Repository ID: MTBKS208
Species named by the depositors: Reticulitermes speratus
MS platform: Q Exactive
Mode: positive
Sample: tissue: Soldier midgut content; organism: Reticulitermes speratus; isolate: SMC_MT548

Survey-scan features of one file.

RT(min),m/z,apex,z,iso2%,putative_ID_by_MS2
35.52,844.4801,5.0e5,1,33,
35.52,757.6219,4.7e5,1,-,SM 38:2;O2; C43H85N2O6P [M+H]+
35.52,473.1322,4.7e5,1,-,
35.52,1510.0850,3.7e5,1,56,
35.52,763.5271,3.6e5,2,-,
35.52,866.4618,3.5e5,1,43,
35.52,843.4734,2.8e5,-,-,
35.52,800.4749,2.3e5,-,-,
35.52,850.4902,2.1e5,1,-,
35.52,1526.0581,2.0e5,-,-,
35.52,582.5091,1.5e5,-,-,
35.52,1135.8046,1.3e5,-,-,
35.52,403.2036,1.3e5,-,-,
35.52,925.5121,1.3e5,-,-,
35.52,882.4361,1.3e5,1,-,
35.55,540.5356,4.5e5,1,-,
35.55,820.4656,3.9e5,1,18,
35.55,435.1763,2.9e5,-,-,C21H27N2O8+
35.55,744.4988,2.1e5,-,-,
35.55,541.2690,1.3e5,-,-,
35.59,317.1496,1.4e5,1,-,C17H21N2O4+
35.67,537.5357,4.9e5,1,-,
35.70,768.5501,1.4e6,1,-,
35.70,806.5107,2.2e5,1,21,
35.70,582.5462,1.8e5,1,-,
35.70,790.5323,1.7e5,1,-,
35.70,608.5253,1.5e5,1,-,
35.77,567.4178,2.9e6,1,8,
35.77,529.4611,2.4e6,1,6,
35.77,546.4886,2.0e6,1,7,C35H64NO3+
35.77,528.4543,1.4e6,-,-,
35.77,551.4439,1.3e6,1,8,
35.81,796.5834,1.9e5,-,-,
35.81,779.6035,1.3e5,1,-,
35.84,757.6225,9.1e5,1,13,SM 38:2;O2; C43H85N2O6P [M+H]+
35.87,732.5548,1.1e6,1,11,
35.87,532.4399,5.8e5,1,-,
35.87,553.3692,2.1e5,1,-,
35.87,754.5365,2.1e5,1,18,C40H78NO8P [M+Na]+
35.87,770.5111,1.4e5,1,-,
35.95,770.5701,2.2e5,1,-,
36.04,746.6065,3.4e5,1,12,
36.04,582.5460,2.0e5,1,-,
36.07,684.2036,2.4e6,1,48,
36.10,634.5410,7.0e5,1,9,
36.10,655.4703,5.4e5,1,14,
36.10,639.4965,2.2e5,1,-,
36.17,546.5243,2.5e5,1,9,C36H68NO2+
36.24,567.4177,4.6e5,1,-,
36.24,546.4887,4.3e5,1,-,
36.24,528.4542,2.1e5,-,-,
36.24,551.4438,2.1e5,1,-,
36.27,529.4608,2.1e5,1,-,
36.30,732.5546,1.4e6,1,9,
36.30,754.5364,3.0e5,1,12,
36.30,770.5105,2.1e5,1,16,
36.30,699.5803,1.7e5,1,15,
36.37,702.5437,4.0e5,1,-,C39H77NO7P+
36.46,796.6222,5.0e5,1,17,
36.50,758.5702,3.4e5,1,-,
36.54,579.4389,2.1e5,1,-,
36.54,704.5596,1.8e5,1,-,
36.54,558.5094,1.7e5,1,-,
36.57,762.6014,9.6e5,1,12,PC 34:0; C42H84NO8P [M+H]+
36.57,563.4650,1.3e5,1,-,
36.60,728.5598,6.3e5,1,-,
36.60,750.5414,1.4e5,-,-,
36.63,759.6380,3.2e5,1,13,SM 38:1;O2; C43H87N2O6P [M+H]+
36.69,772.6222,4.7e5,1,13,PC O-36:2; C44H86NO7P [M+H]+
36.69,566.5511,1.9e5,-,-,
36.72,752.5596,8.4e5,1,-,
36.72,774.5412,2.0e5,1,-,
36.72,790.5163,1.6e5,1,-,
36.76,630.5097,4.4e5,1,11,
36.76,651.4385,3.3e5,1,15,
36.76,613.4802,1.5e5,-,-,
36.79,788.6174,2.1e7,1,14,PC 36:1; C44H86NO8P [M+H]+
36.79,605.4547,1.5e6,1,9,
36.79,584.5253,1.4e6,1,7,DG 32:1; C35H66O5 [M+NH4]+
36.79,810.5992,1.2e6,1,13,C44H86NNaO8P+
36.79,826.5732,1.0e6,1,20,C44H86KNO8P+
36.79,589.4806,5.7e5,1,7,
36.79,731.5782,1.9e5,1,-,
36.79,612.4754,1.9e5,-,-,
36.79,894.5608,1.2e5,1,-,
36.83,624.2364,2.2e5,1,52,
36.83,878.5869,1.3e5,1,-,
36.87,543.4770,3.2e5,1,-,
36.87,542.4698,2.4e5,-,-,
36.90,581.4334,4.6e5,1,-,
36.90,560.5041,3.2e5,1,-,
36.90,814.6335,2.6e5,1,21,PC 38:2; C46H88NO8P [M+H]+
36.90,565.4593,1.9e5,1,-,
36.94,728.5598,2.4e6,1,-,C41H79NO7P+
36.94,750.5415,4.5e5,1,-,
36.94,766.5152,3.5e5,1,-,C41H78KNO7P+
36.94,788.4990,1.3e5,1,-,
37.00,754.5753,3.5e6,1,13,
37.00,776.5575,7.7e5,1,13,
37.00,792.5307,5.1e5,1,16,
37.00,814.5140,1.6e5,1,-,
37.00,720.5541,1.5e5,1,-,PE 34:0; C39H78NO8P [M+H]+
37.00,567.5543,1.3e5,-,-,
37.00,798.5383,1.3e5,1,-,
37.07,634.5407,1.6e5,1,-,
37.07,655.4701,1.2e5,1,-,
37.11,776.6161,3.6e5,1,15,PC 35:0; C43H86NO8P [M+H]+
37.11,853.3788,1.9e5,1,-,
37.11,701.5974,1.5e5,1,-,
37.14,768.5274,4.4e5,1,-,
37.14,716.5596,3.5e5,1,15,C40H79NO7P+
37.14,790.5115,1.4e5,-,-,
37.18,730.5755,4.5e6,1,11,
37.18,752.5569,9.0e5,1,-,
37.18,566.5511,3.2e5,-,-,
37.18,604.5071,1.7e5,-,-,
37.21,572.5248,1.4e5,1,-,
37.21,760.5865,1.2e5,-,-,
37.25,593.4544,1.5e5,1,-,
37.25,846.4944,1.3e5,-,-,
37.28,746.5705,1.7e7,1,12,
37.28,768.5534,2.7e6,1,12,
37.28,784.5260,2.6e6,1,15,
37.28,806.5091,6.0e5,1,18,
37.28,790.5343,3.4e5,1,-,
37.28,822.4815,2.6e5,1,19,
37.28,830.5234,2.2e5,1,18,
37.28,605.5511,1.8e5,1,-,
37.28,552.5145,1.3e5,1,-,
37.28,868.4787,1.3e5,1,32,
37.32,610.5410,1.8e6,1,10,
37.32,631.4703,1.5e6,1,12,
37.32,660.5567,9.1e5,1,13,C41H74NO5+
37.32,681.4859,7.1e5,1,16,
37.32,615.4962,5.2e5,1,8,
37.32,665.5120,2.4e5,1,-,
37.35,802.6327,3.5e5,1,-,PC 37:1; C45H88NO8P [M+H]+
37.38,772.5865,3.0e5,1,-,
37.42,603.4963,2.4e5,-,-,
37.45,598.5410,6.4e5,1,10,DG 33:1; C36H68O5 [M+NH4]+
37.45,619.4702,5.0e5,1,11,
37.54,676.5513,1.4e5,1,-,
37.58,636.5568,6.2e6,1,11,
37.58,657.4860,4.0e6,1,13,
37.58,641.5118,1.5e6,1,10,
37.61,601.5191,1.4e5,1,-,
37.67,758.2225,1.1e6,1,57,
37.81,565.5670,1.0e6,1,9,
37.81,760.5858,4.6e5,1,13,C42H83NO8P+
37.81,598.5410,2.4e5,-,-,DG 33:1; C36H68O5 [M+NH4]+
37.84,772.5861,2.7e5,1,-,
37.84,748.6218,1.9e5,1,-,PC O-34:0; C42H86NO7P [M+H]+
37.96,914.7247,2.9e5,1,19,
37.99,624.5566,3.4e5,1,13,DG 35:2; C38H70O5 [M+NH4]+
37.99,645.4859,2.5e5,1,14,
38.06,774.6376,4.8e5,1,14,PC O-36:1; C44H88NO7P [M+H]+
38.15,552.5145,1.9e5,1,-,C38H66NO+
38.18,760.5862,2.8e5,1,-,C42H83NO8P+
38.21,574.5561,2.1e5,1,-,
38.25,752.5568,5.1e5,1,-,
38.25,768.5309,3.4e5,1,19,
38.25,626.5360,3.4e5,1,10,
38.25,647.4648,1.6e5,1,-,
38.25,790.5135,1.5e5,1,-,
38.28,730.5754,2.3e6,1,-,C41H81NO7P+
38.28,662.5725,2.3e5,1,11,C41H76NO5+
38.28,683.5018,1.5e5,1,-,
38.32,624.5567,2.7e5,1,-,
38.35,759.5540,2.4e5,1,16,
38.38,738.6250,4.9e5,1,14,
38.41,633.4859,8.2e5,1,-,
38.41,613.5600,4.4e5,-,-,
38.41,617.5119,4.0e5,-,-,
38.44,698.2555,2.5e5,1,51,
38.51,732.5910,9.8e5,1,12,
38.51,754.5726,2.4e5,1,-,
38.51,770.5466,1.7e5,1,18,
38.54,607.4704,2.6e5,1,-,
38.54,586.5409,2.5e5,1,-,C35H68O5 [M+NH4]+
38.54,591.4965,1.3e5,1,-,
38.64,702.5671,4.5e5,1,12,
38.64,764.6405,3.8e5,1,18,
38.64,723.4962,1.8e5,1,-,
38.67,816.6482,3.7e5,1,15,PC 38:1; C46H90NO8P [M+H]+
38.67,785.5694,1.6e5,-,-,
38.70,313.2732,3.6e5,1,-,
38.70,246.1013,1.8e5,-,-,
38.73,612.5568,1.1e7,1,9,DG 34:1; C37H70O5 [M+NH4]+
38.73,633.4859,6.9e6,1,12,
38.73,617.5117,3.2e6,1,9,
38.73,652.5516,7.9e5,1,12,C39H74NO6+
38.73,673.4809,2.9e5,1,-,
38.73,756.5910,2.5e5,1,-,
38.73,701.4736,1.5e5,1,-,
38.73,595.5305,1.4e5,1,-,
38.73,679.4822,1.3e5,1,-,
38.76,577.5187,5.9e5,1,12,C37H69O4+
38.76,548.5042,3.4e5,1,-,
38.79,782.6066,2.4e5,1,13,
38.87,640.5519,1.7e5,1,-,
